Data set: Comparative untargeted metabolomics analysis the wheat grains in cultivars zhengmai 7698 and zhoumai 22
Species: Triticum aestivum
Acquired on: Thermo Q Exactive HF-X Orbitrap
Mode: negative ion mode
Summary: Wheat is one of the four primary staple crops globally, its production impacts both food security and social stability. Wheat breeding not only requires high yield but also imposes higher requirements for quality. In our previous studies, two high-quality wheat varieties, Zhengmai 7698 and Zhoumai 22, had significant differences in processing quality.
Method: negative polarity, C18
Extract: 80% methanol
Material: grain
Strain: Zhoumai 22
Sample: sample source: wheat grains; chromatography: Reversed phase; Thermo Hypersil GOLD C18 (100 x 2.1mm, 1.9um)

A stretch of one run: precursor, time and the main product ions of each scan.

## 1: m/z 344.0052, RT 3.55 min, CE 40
{221.577, 1.00; 215.334, 0.91; 221.601, 0.82; 221.637, 0.44; 293.783, 0.44; 186.024, 0.39; 61.436, 0.38; 65.735, 0.38; 103.646, 0.37; 90.839, 0.37}

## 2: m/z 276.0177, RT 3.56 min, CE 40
{186.022, 1.00; 248.023, 0.65; 230.015, 0.20; 102.948, 0.20; 232.030, 0.17; 204.034, 0.15; 103.920, 0.12; 130.087, 0.11; 184.007, 0.05; 110.950, 0.05}

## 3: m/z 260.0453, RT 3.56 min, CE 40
{260.046, 1.00; 130.087, 0.70; 214.117, 0.66; 214.091, 0.44; 230.036, 0.22; 232.053, 0.22; 217.076, 0.08; 110.844, 0.07; 163.079, 0.07}

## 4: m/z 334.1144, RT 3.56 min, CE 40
{300.995, 1.00; 112.040, 0.96; 288.005, 0.83; 266.093, 0.72; 192.930, 0.57; 168.826, 0.53; 136.040, 0.50; 130.087, 0.49}

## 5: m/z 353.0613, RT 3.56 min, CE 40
{217.040, 1.00; 295.108, 0.34; 353.066, 0.24; 59.013, 0.23; 158.983, 0.17; 301.004, 0.16; 232.982, 0.16; 257.050, 0.14; 89.024, 0.14; 90.062, 0.11}

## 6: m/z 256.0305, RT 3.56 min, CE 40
{218.203, 1.00; 219.848, 0.43; 256.033, 0.31; 114.951, 0.21; 142.947, 0.19; 228.037, 0.16; 112.043, 0.16; 52.042, 0.14}

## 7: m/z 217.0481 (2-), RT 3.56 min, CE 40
{173.094, 1.00; 96.960, 0.75; 221.582, 0.69; 116.071, 0.55; 197.005, 0.50; 221.605, 0.44; 300.995, 0.38; 129.104, 0.36; 63.246, 0.22; 53.061, 0.21}

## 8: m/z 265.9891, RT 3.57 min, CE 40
{134.046, 1.00; 150.042, 0.18; 219.986, 0.06; 133.015, 0.04; 237.996, 0.03; 219.846, 0.03; 176.058, 0.02; 107.036, 0.02}

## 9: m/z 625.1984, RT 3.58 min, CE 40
{215.252, 1.00; 301.005, 0.24; 215.227, 0.17; 478.842, 0.11; 422.277, 0.11; 101.024, 0.11; 384.717, 0.10}

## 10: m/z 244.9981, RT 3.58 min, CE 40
{218.054, 1.00; 116.072, 0.49; 226.990, 0.29; 158.999, 0.28; 184.978, 0.24; 198.052, 0.22; 233.985, 0.20; 192.134, 0.19; 168.062, 0.18}

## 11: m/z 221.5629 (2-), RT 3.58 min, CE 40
{217.302, 1.00; 192.928, 0.81; 174.920, 0.34; 206.023, 0.29; 300.979, 0.23; 62.378, 0.21; 59.013, 0.18; 191.001, 0.16; 205.215, 0.15; 135.916, 0.14}

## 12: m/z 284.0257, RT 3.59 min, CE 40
{256.031, 1.00; 142.947, 0.42; 114.951, 0.36; 98.956, 0.33; 239.879, 0.13; 191.027, 0.11}

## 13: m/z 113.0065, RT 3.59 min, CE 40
{72.485, 1.00}

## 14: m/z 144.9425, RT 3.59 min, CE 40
{84.398, 1.00; 69.528, 0.92; 137.756, 0.89}

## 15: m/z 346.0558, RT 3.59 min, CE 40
{78.958, 1.00; 346.058, 0.80; 300.980, 0.53; 96.969, 0.38; 242.877, 0.33; 189.160, 0.31}

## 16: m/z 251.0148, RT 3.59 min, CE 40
{214.960, 1.00; 183.026, 0.67; 137.022, 0.30; 121.028, 0.14; 125.912, 0.07; 138.136, 0.07; 176.915, 0.07; 132.941, 0.07}

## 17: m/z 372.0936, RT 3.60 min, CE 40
{300.983, 1.00; 122.024, 0.95; 372.097, 0.59; 249.064, 0.56; 103.063, 0.45; 51.048, 0.42; 80.061, 0.38}

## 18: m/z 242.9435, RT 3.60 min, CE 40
{174.955, 1.00; 146.960, 0.74; 215.080, 0.32; 215.055, 0.13; 118.966, 0.11; 218.204, 0.04; 78.958, 0.04; 183.028, 0.04; 50.910, 0.03}

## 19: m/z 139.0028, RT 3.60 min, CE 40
{62.388, 1.00; 58.309, 0.92; 108.952, 0.86; 121.674, 0.81; 58.160, 0.78; 122.687, 0.77}

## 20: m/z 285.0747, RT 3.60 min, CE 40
{214.301, 1.00; 214.328, 0.86; 62.420, 0.21; 97.141, 0.14; 125.358, 0.12; 60.761, 0.12; 99.496, 0.11}

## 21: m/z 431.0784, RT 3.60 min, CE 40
{300.991, 1.00; 89.024, 0.85; 295.106, 0.79; 59.013, 0.40; 100.123, 0.39; 243.776, 0.37; 181.177, 0.36; 329.743, 0.36; 334.055, 0.36; 70.889, 0.32}

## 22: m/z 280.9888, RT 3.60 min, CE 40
{216.924, 1.00; 96.959, 0.39; 163.127, 0.38; 234.933, 0.38; 161.046, 0.37; 228.166, 0.28; 128.997, 0.27; 244.068, 0.26}

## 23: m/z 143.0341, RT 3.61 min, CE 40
{62.437, 1.00; 135.925, 0.70; 132.337, 0.70; 79.614, 0.68; 70.850, 0.67; 86.632, 0.66; 95.781, 0.65}

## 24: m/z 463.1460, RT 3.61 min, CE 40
{214.043, 1.00; 300.997, 0.47; 213.993, 0.32; 191.239, 0.26; 79.052, 0.26; 280.084, 0.24; 349.914, 0.24}

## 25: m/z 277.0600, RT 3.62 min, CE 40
{217.231, 1.00; 249.027, 0.18; 271.708, 0.14}

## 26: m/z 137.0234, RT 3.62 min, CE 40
{62.405, 1.00; 52.788, 0.78; 60.263, 0.68}

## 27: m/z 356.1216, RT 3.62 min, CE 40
{89.023, 1.00; 215.172, 0.45; 215.152, 0.16; 69.903, 0.14}

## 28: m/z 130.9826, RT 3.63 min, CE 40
{62.375, 1.00; 54.528, 0.72; 86.611, 0.62; 61.622, 0.61; 50.602, 0.55}

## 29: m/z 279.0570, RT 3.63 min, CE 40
{219.910, 1.00; 219.885, 1.00; 101.025, 0.66; 241.219, 0.50; 213.230, 0.47; 202.217, 0.44}

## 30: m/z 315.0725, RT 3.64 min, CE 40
{216.037, 1.00; 315.072, 0.73; 108.021, 0.65; 152.013, 0.41; 300.979, 0.27; 216.012, 0.21; 109.029, 0.17; 153.020, 0.16; 309.368, 0.14; 267.977, 0.13}

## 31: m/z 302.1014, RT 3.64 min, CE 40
{242.083, 1.00; 145.950, 0.47; 66.927, 0.46; 173.953, 0.42}

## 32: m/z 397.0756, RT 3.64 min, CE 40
{216.058, 1.00; 216.085, 0.95; 300.999, 0.51; 278.217, 0.23; 130.088, 0.20; 104.946, 0.20; 75.040, 0.17}

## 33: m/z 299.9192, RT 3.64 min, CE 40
{216.071, 1.00; 238.889, 0.64; 101.909, 0.61; 210.166, 0.58; 135.887, 0.56}

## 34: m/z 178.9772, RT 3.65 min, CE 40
{134.987, 1.00; 90.997, 0.42; 178.979, 0.33; 150.953, 0.10; 59.013, 0.07; 92.995, 0.05; 71.013, 0.04; 89.024, 0.04; 87.008, 0.03; 122.959, 0.03}

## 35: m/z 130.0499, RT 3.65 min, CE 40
{50.237, 1.00; 101.438, 0.99; 52.302, 0.95; 107.775, 0.90; 77.300, 0.89; 65.931, 0.80}

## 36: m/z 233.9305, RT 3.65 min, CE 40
{215.939, 1.00; 159.014, 0.11; 53.945, 0.08}

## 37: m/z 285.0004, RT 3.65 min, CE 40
{178.196, 1.00; 223.868, 0.86; 271.964, 0.77}

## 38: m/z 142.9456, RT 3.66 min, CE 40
{62.378, 1.00; 81.158, 0.86}

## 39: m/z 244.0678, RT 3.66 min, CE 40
{216.076, 1.00; 244.071, 0.89; 96.856, 0.34; 61.988, 0.31; 178.889, 0.27; 154.938, 0.26}

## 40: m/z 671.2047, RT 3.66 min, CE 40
{221.589, 1.00; 301.007, 0.62; 221.567, 0.52; 248.213, 0.47; 281.418, 0.41; 72.425, 0.38; 57.277, 0.36; 84.740, 0.35; 221.612, 0.34}

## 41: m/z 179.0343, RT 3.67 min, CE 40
{134.987, 1.00; 90.997, 0.40; 179.036, 0.08; 150.953, 0.08; 59.013, 0.07; 71.013, 0.06; 92.995, 0.04; 89.024, 0.03; 87.008, 0.03; 164.012, 0.02}

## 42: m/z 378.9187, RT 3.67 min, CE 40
{174.957, 1.00; 218.187, 0.86; 218.213, 0.86; 300.994, 0.63; 146.962, 0.32; 81.076, 0.26; 52.042, 0.25}

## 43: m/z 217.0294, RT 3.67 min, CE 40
{215.209, 1.00; 215.183, 0.18; 96.960, 0.15; 148.949, 0.12}

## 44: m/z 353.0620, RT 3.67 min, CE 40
{216.158, 1.00; 295.107, 0.34; 300.983, 0.26; 76.014, 0.10}

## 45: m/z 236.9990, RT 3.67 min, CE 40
{215.974, 1.00; 132.991, 0.17; 120.996, 0.15; 152.998, 0.13; 202.089, 0.10; 158.021, 0.09; 165.016, 0.09; 100.861, 0.09}

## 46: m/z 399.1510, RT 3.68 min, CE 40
{300.980, 1.00; 237.101, 0.96; 101.024, 0.72; 161.047, 0.65; 301.016, 0.47; 301.287, 0.39; 59.013, 0.39; 56.985, 0.35}

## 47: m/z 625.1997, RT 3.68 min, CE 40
{300.981, 1.00; 132.032, 0.53; 303.302, 0.51; 88.002, 0.47; 548.496, 0.46; 96.890, 0.45; 64.024, 0.44; 112.964, 0.41}

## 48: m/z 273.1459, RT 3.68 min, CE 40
{220.312, 1.00; 220.338, 0.54; 262.530, 0.33; 165.624, 0.30; 74.072, 0.30; 62.358, 0.30; 160.168, 0.30}

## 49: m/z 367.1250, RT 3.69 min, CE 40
{217.836, 1.00; 367.128, 0.28; 300.976, 0.18; 117.056, 0.15; 249.065, 0.13; 159.067, 0.12; 303.789, 0.12}

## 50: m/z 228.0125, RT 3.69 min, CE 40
{61.988, 1.00; 217.826, 0.37; 140.145, 0.31; 161.047, 0.30; 173.199, 0.25}

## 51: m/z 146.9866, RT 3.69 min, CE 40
{62.395, 1.00; 66.185, 0.60; 143.752, 0.54; 116.690, 0.51; 59.520, 0.50; 54.776, 0.48}

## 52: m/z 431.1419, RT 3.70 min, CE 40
{214.829, 1.00; 300.994, 0.42; 214.802, 0.38; 89.024, 0.30; 302.241, 0.12; 186.228, 0.11; 177.818, 0.10}

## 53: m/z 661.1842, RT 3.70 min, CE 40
{300.980, 1.00; 62.465, 0.53; 656.136, 0.28; 62.736, 0.25; 120.404, 0.24; 98.540, 0.23; 280.563, 0.22; 328.665, 0.21}

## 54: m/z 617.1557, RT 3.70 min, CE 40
{215.985, 1.00; 215.959, 0.59; 300.991, 0.47; 499.015, 0.20; 395.245, 0.18; 87.943, 0.16; 52.046, 0.15}

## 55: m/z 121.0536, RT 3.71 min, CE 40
{65.301, 1.00; 92.357, 1.00; 88.330, 0.94}

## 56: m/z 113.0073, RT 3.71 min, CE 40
{90.561, 1.00; 51.318, 0.95; 64.287, 0.88; 59.017, 0.87}

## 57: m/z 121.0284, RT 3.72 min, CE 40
{121.028, 1.00; 62.474, 0.13; 78.566, 0.07; 110.051, 0.06; 82.839, 0.06}

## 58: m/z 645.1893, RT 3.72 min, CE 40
{216.815, 1.00; 300.976, 0.27; 118.140, 0.14; 301.010, 0.13; 591.830, 0.13; 278.830, 0.12; 93.115, 0.11}

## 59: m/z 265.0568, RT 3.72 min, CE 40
{59.013, 1.00; 217.756, 0.61; 89.023, 0.58; 71.013, 0.58; 85.029, 0.45; 103.040, 0.38; 119.035, 0.38; 101.024, 0.36; 112.984, 0.33; 99.950, 0.32}

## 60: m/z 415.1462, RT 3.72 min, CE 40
{221.600, 1.00; 214.462, 0.87; 221.576, 0.74; 300.997, 0.61; 301.383, 0.44; 214.403, 0.41; 162.656, 0.38; 225.059, 0.37; 56.711, 0.36; 74.971, 0.35}

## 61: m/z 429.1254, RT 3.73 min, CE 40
{217.748, 1.00; 300.991, 0.39; 135.032, 0.18; 295.313, 0.16}

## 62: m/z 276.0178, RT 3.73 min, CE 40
{186.022, 1.00; 248.023, 0.61; 216.934, 0.60; 102.948, 0.32; 103.920, 0.16; 230.015, 0.15; 204.033, 0.14; 232.029, 0.12; 181.899, 0.10; 130.087, 0.09}

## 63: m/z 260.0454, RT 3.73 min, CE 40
{214.094, 1.00; 260.045, 0.94; 130.087, 0.63; 214.120, 0.55; 232.053, 0.18; 230.036, 0.12; 103.920, 0.12; 192.837, 0.09; 119.136, 0.09}

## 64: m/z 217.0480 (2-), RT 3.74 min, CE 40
{96.960, 1.00; 300.995, 0.60; 217.052, 0.60; 62.375, 0.37; 87.008, 0.34; 62.372, 0.31; 81.986, 0.30; 50.318, 0.28; 205.299, 0.27; 68.812, 0.27}

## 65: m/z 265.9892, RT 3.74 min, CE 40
{150.041, 1.00; 134.048, 0.27; 219.848, 0.26; 133.016, 0.24; 219.984, 0.16; 176.059, 0.12; 237.997, 0.12; 216.773, 0.08; 108.020, 0.08; 166.002, 0.08}

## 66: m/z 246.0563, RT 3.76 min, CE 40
{246.059, 1.00; 202.068, 0.77; 158.077, 0.67; 113.150, 0.33; 72.059, 0.30}

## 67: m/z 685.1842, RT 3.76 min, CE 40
{221.591, 1.00; 301.001, 0.59; 221.570, 0.52; 284.072, 0.35; 80.569, 0.33; 354.681, 0.32; 55.791, 0.29}

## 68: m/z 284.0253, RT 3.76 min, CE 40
{256.030, 1.00; 142.947, 0.54; 114.952, 0.33; 98.956, 0.30; 96.941, 0.14; 97.884, 0.13; 150.978, 0.13; 150.043, 0.12; 66.964, 0.12; 54.961, 0.12}

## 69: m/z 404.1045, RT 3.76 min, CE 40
{61.988, 1.00; 300.991, 0.62; 328.813, 0.41; 394.300, 0.40; 98.859, 0.40; 153.103, 0.39}

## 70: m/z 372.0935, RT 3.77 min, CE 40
{249.064, 1.00; 214.954, 0.86; 122.024, 0.79; 301.000, 0.61; 217.064, 0.60; 79.005, 0.44; 75.990, 0.41}

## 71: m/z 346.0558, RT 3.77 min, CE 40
{78.958, 1.00; 221.596, 0.67; 221.572, 0.50; 346.056, 0.46; 215.316, 0.36; 96.969, 0.28; 63.477, 0.20}

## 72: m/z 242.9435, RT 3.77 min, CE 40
{174.955, 1.00; 146.960, 0.75; 118.967, 0.12; 159.118, 0.04; 192.143, 0.04}

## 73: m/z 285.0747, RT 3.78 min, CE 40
{138.826, 1.00; 193.914, 0.95; 155.803, 0.91}

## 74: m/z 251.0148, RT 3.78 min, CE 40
{183.027, 1.00; 137.022, 0.44; 135.050, 0.30; 222.923, 0.29; 120.991, 0.21; 62.035, 0.20}

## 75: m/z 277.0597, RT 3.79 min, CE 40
{187.025, 1.00; 249.029, 0.84; 233.998, 0.82; 52.976, 0.54}

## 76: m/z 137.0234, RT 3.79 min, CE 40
{62.378, 1.00; 71.012, 0.83; 50.648, 0.70; 76.358, 0.69; 70.842, 0.68}

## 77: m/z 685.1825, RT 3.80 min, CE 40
{215.068, 1.00; 300.987, 0.30; 62.404, 0.17; 352.030, 0.10; 79.632, 0.08; 59.683, 0.07; 64.660, 0.07; 77.576, 0.07}

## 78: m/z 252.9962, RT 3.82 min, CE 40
{206.991, 1.00; 163.003, 0.67; 119.011, 0.42; 210.062, 0.26; 188.132, 0.22; 106.088, 0.22; 142.166, 0.22; 159.887, 0.21}

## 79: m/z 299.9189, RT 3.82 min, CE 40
{216.089, 1.00; 187.943, 0.92; 216.038, 0.78; 231.933, 0.67; 53.023, 0.54}

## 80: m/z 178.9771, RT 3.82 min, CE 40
{134.987, 1.00; 90.997, 0.40; 178.979, 0.34; 150.953, 0.10; 59.013, 0.06; 71.013, 0.06; 122.959, 0.04; 92.995, 0.03; 89.024, 0.03; 161.046, 0.03}

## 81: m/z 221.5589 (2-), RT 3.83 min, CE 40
{192.928, 1.00; 174.920, 0.47; 92.996, 0.30; 206.023, 0.25; 59.013, 0.20; 300.985, 0.19; 101.024, 0.19; 161.861, 0.18; 80.269, 0.17; 153.017, 0.17}

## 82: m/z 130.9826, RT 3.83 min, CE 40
{89.363, 1.00; 62.922, 0.96; 83.131, 0.88; 96.258, 0.86; 58.338, 0.81; 120.484, 0.78}

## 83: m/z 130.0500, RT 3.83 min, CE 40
{67.322, 1.00; 100.134, 0.96; 103.291, 0.94; 50.110, 0.89}

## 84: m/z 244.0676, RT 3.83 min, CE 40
{217.113, 1.00; 216.073, 0.54; 130.087, 0.20; 106.048, 0.11}

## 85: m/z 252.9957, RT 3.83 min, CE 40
{206.993, 1.00; 163.002, 0.73; 119.011, 0.69; 252.997, 0.44}

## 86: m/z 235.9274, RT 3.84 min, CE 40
{152.998, 1.00; 130.880, 0.90; 102.871, 0.88; 161.880, 0.83; 216.193, 0.75}

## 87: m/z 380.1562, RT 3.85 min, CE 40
{214.835, 1.00; 300.999, 0.39; 214.861, 0.35; 380.161, 0.21; 146.082, 0.14; 110.957, 0.12; 214.027, 0.12; 71.919, 0.10}

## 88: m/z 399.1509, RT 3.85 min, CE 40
{399.151, 1.00; 237.102, 0.54; 300.999, 0.52; 71.013, 0.46; 101.024, 0.45; 59.013, 0.42; 161.046, 0.30; 254.982, 0.21; 113.024, 0.19; 89.025, 0.18}

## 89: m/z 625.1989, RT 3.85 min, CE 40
{301.010, 1.00; 300.976, 0.87; 399.813, 0.70; 456.009, 0.64; 478.303, 0.63; 60.919, 0.62; 468.756, 0.58; 426.125, 0.57}

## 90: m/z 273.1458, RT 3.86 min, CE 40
{215.965, 1.00; 215.991, 0.30; 74.026, 0.16; 51.946, 0.13}

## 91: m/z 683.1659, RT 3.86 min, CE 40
{214.817, 1.00; 300.977, 0.18; 471.696, 0.10; 98.115, 0.07}

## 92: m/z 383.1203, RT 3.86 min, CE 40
{301.010, 1.00; 62.466, 0.64; 300.968, 0.58; 65.718, 0.35; 60.989, 0.32; 369.556, 0.30; 101.611, 0.27; 56.147, 0.26; 52.184, 0.25; 62.245, 0.24}

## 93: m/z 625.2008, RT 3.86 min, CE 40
{221.579, 1.00; 300.986, 0.80; 221.600, 0.57; 97.340, 0.38; 60.295, 0.37; 191.476, 0.37; 79.789, 0.35; 86.712, 0.35; 195.775, 0.34}

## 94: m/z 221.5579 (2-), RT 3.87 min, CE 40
{192.929, 1.00; 174.919, 0.45; 206.024, 0.33; 153.018, 0.27; 85.029, 0.21; 300.990, 0.20; 59.013, 0.18; 218.008, 0.18; 75.085, 0.18; 101.024, 0.17}

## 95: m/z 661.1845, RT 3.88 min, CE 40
{301.005, 1.00; 436.958, 0.25; 302.234, 0.24; 134.058, 0.23; 194.030, 0.22; 171.810, 0.22; 141.924, 0.21}

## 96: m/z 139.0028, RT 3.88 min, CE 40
{77.351, 1.00; 81.886, 0.91; 63.873, 0.88}

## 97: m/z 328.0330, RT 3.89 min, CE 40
{260.051, 1.00; 70.956, 0.42; 183.231, 0.39; 94.996, 0.37; 301.007, 0.36; 130.087, 0.35}

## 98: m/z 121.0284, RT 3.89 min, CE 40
{121.028, 1.00; 62.473, 0.11; 80.453, 0.06; 63.458, 0.06; 54.474, 0.05; 62.334, 0.05; 80.680, 0.05}

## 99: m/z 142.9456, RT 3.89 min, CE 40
{114.245, 1.00; 122.958, 0.92; 117.414, 0.85; 70.853, 0.80; 111.499, 0.79; 129.258, 0.79; 119.303, 0.78; 73.468, 0.75}

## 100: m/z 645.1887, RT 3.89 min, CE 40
{300.983, 1.00; 645.188, 0.38; 159.064, 0.34; 73.949, 0.24; 60.003, 0.22}
